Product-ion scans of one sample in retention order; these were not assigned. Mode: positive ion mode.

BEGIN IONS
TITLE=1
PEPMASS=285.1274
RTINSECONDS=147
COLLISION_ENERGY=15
285.1263 87
269.1881 59
212.1070 57
187.0807 52
185.1063 65
169.0630 71
136.0455 55
131.0842 100
117.0709 69
107.0465 99
END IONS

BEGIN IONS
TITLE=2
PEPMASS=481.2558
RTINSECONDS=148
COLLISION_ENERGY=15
481.2555 100
306.0941 3
305.1571 3
305.1341 3
237.0750 4
209.0965 3
204.0587 3
203.0651 8
160.0511 3
105.0674 3
END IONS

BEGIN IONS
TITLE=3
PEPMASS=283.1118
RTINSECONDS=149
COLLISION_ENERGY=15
283.1117 100
276.7084 12
264.1563 16
258.0083 13
204.1733 21
176.0898 15
141.9453 11
128.0601 17
127.8645 12
117.0711 16
END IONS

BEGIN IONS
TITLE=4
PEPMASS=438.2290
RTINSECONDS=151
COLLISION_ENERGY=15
265.1387 35
264.1226 59
263.0900 28
247.1217 23
231.0656 29
221.1284 22
191.9912 24
182.0509 25
145.0989 28
137.0579 100
END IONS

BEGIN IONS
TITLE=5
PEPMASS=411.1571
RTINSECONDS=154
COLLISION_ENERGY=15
236.1299 18
235.1279 100
154.0249 4
153.0196 12
END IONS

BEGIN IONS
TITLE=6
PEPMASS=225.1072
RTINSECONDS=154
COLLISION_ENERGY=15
225.1085 64
209.0981 49
184.0067 77
178.0972 37
154.0347 46
152.0642 40
149.9065 86
142.0634 47
114.0531 100
105.0674 41
END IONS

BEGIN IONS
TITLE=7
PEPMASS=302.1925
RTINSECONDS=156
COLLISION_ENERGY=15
302.1909 100
246.0733 76
176.8458 38
174.0892 48
142.0787 29
138.0926 29
138.0881 41
137.0379 27
130.0667 27
112.9315 29
END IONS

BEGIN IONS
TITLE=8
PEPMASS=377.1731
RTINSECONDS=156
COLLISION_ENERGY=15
300.0797 23
252.0593 12
211.0352 10
205.0644 11
187.1048 100
170.0795 11
167.0892 10
120.0794 59
109.0665 9
108.0803 11
END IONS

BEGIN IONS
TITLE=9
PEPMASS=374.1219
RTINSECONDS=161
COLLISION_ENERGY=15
295.1715 17
294.1658 100
193.0830 21
149.0597 27
132.0508 11
131.0483 40
123.0428 18
103.0936 10
103.0532 43
102.0902 48
END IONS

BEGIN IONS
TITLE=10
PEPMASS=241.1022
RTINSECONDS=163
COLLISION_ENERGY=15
213.1104 20
182.0624 19
178.9741 17
160.9888 25
153.1018 16
147.9816 100
134.0566 17
128.9852 16
116.0486 16
102.0479 24
END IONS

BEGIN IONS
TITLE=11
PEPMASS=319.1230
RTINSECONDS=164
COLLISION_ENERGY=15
239.1009 54
218.9756 56
209.0418 52
200.1428 52
176.1020 61
147.9776 57
143.0854 98
130.0634 51
107.0842 100
105.0656 50
END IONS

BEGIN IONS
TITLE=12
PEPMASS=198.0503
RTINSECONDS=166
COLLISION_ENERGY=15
168.8228 65
156.1451 76
154.9934 85
143.0822 65
143.0494 65
119.0927 78
118.0848 100
115.9825 74
114.0023 72
103.9407 65
END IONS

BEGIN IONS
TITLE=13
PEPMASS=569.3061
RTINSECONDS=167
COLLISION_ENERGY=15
569.3065 100
525.7138 1
446.0323 1
372.9290 1
358.1730 1
305.0595 1
302.1858 1
277.1411 1
222.0424 1
141.0722 1
END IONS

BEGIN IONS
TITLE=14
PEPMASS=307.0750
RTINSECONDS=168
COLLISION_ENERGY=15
229.0405 4
226.9655 21
190.9992 4
163.0052 75
148.9843 9
148.0944 5
147.9822 100
147.0104 47
141.9696 8
113.9738 4
END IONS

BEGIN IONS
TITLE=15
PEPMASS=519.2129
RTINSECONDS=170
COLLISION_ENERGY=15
519.2117 100
508.9516 5
418.8037 5
344.1873 14
343.1831 81
287.7227 7
234.0045 5
200.0211 9
199.0188 61
181.0107 8
END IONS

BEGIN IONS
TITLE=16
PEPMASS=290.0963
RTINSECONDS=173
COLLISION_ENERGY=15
261.1485 56
227.1032 78
202.0857 91
189.0506 68
188.9491 81
163.0747 68
158.9729 54
147.0822 68
147.0415 100
105.0305 67
END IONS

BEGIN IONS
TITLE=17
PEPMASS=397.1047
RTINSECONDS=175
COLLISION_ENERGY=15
384.8232 9
225.9543 10
223.0926 17
223.0622 13
222.0833 19
221.0756 100
207.0075 8
205.1192 9
183.8299 18
136.0760 8
END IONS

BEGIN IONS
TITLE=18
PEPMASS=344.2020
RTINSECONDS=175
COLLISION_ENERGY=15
344.2018 100
239.1271 20
239.1215 15
203.1060 17
165.0876 28
147.0786 16
144.0986 36
137.0954 43
119.0855 43
109.0999 47
END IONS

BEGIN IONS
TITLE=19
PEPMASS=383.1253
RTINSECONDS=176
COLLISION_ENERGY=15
305.0838 54
209.1139 99
207.0948 85
175.1451 49
165.0913 48
163.0733 55
151.0747 48
136.9898 63
133.0991 58
121.0646 100
END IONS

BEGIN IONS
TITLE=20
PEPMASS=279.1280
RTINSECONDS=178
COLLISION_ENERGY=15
279.1294 100
271.1539 15
201.0447 25
169.0586 20
151.0466 42
137.1693 18
134.0958 18
130.0486 17
109.0638 18
105.0695 15
END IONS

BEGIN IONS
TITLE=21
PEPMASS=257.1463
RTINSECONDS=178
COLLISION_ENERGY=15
240.1187 9
177.9625 5
177.0527 5
166.1238 5
147.0751 19
141.0647 8
130.0489 100
129.0640 6
111.0786 28
101.0687 8
END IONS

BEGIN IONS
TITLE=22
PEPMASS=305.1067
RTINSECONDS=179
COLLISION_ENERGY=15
291.0491 76
289.1783 64
247.0979 55
225.0796 100
224.0609 62
222.0466 70
180.0673 94
171.0686 68
162.0750 62
131.0460 71
END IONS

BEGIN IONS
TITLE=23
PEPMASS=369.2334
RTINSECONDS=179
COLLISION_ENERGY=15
291.1916 26
290.1362 15
269.0092 18
189.0520 100
161.0588 21
147.0421 16
133.0995 41
115.0554 23
107.0833 20
105.0688 48
END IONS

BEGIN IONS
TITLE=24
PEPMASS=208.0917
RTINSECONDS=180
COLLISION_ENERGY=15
169.0991 47
168.0378 55
161.1296 80
149.9023 83
148.0777 100
145.0892 61
144.0443 65
138.0654 49
134.0695 71
105.0679 73
END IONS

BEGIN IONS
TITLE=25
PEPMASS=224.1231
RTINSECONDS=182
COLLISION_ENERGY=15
224.1244 80
208.9096 88
203.8765 64
190.1995 64
187.1078 100
179.0464 76
164.8895 63
163.0244 63
162.9277 76
131.8441 71
END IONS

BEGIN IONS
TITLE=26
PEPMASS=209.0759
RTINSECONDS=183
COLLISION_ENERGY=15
202.0934 16
202.0194 31
181.1696 100
165.0701 45
152.0276 15
151.0510 18
148.0841 20
128.0622 16
117.0565 36
104.9575 16
END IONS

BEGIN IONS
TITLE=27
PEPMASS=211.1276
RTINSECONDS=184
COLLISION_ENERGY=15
202.2570 59
159.0444 100
151.8922 76
142.9551 89
138.9618 65
131.9243 57
129.0423 59
121.9504 76
118.0632 70
115.0042 70
END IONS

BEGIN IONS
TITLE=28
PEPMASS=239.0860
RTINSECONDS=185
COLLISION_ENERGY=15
225.0486 65
210.0409 53
173.0611 51
153.9408 88
144.0862 65
135.0482 70
125.9980 54
120.9950 65
118.0750 100
116.0626 54
END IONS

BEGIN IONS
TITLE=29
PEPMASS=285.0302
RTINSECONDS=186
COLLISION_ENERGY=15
278.2610 61
264.1086 53
241.1869 57
235.2390 64
219.1080 59
205.9121 55
168.0548 56
124.0042 100
115.1237 93
100.9143 52
END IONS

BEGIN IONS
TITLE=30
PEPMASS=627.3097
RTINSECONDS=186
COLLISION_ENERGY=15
627.3115 100
570.3117 7
570.2987 2
569.3055 20
450.1714 3
441.5338 2
275.1458 4
274.1407 11
190.0570 1
189.0533 7
END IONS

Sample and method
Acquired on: Waters SYNAPT G2-S
